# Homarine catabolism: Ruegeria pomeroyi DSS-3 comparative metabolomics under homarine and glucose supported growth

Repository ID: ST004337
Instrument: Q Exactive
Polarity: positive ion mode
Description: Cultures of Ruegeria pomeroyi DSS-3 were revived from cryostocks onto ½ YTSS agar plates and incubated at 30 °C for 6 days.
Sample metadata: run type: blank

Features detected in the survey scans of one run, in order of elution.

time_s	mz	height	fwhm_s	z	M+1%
77	658.2903	9.8e4	14	-	-
77	404.2817	9.7e4	13	-	-
77	588.3150	9.5e4	17	-	-
78	458.2532	1.4e5	7	-	-
78	424.3263	1.3e5	16	-	-
78	514.3586	1.2e5	6	-	-
78	496.3477	1.0e5	16	-	-
78	512.3442	9.1e4	13	-	-
78	424.3051	8.9e4	14	-	-
78	123.8860	5.0e4	18	-	-
78	482.3326	1.5e5	14	-	-
78	397.1470	9.4e4	18	-	-
78	319.1388	8.7e4	11	-	-
78	226.8738	7.9e4	8	-	-
78	752.3699	7.5e4	13	-	-
78	290.2688	7.2e4	12	-	-
78	176.1393	7.0e4	18	-	-
78	123.8402	6.4e4	11	-	-
79	448.3080	1.3e5	12	-	-
79	585.2952	1.3e5	15	-	-
79	94.0656	1.1e5	38	-	-
79	454.3014	1.0e5	18	-	-
79	508.2384	9.3e4	15	-	-
79	278.1853	7.6e4	9	-	-
80	600.3209	1.2e5	20	-	-
80	402.2652	7.8e4	11	-	-
80	411.2778	5.3e4	7	-	-
81	446.2921	1.1e5	14	-	-
81	440.2858	9.9e4	12	-	-
81	481.2472	9.9e4	12	-	-
81	350.2321	8.7e4	20	-	-
81	432.2746	7.8e4	14	-	-
81	404.2447	7.3e4	14	-	-
81	367.2519	6.8e4	7	-	-
81	125.0824	6.0e4	6	-	-
82	473.2647	1.6e5	13	-	-
82	330.2067	1.2e5	19	-	-
82	105.0451	8.7e4	70	-	-
82	169.0860	8.1e4	5	-	-
82	539.2899	8.0e4	17	-	-
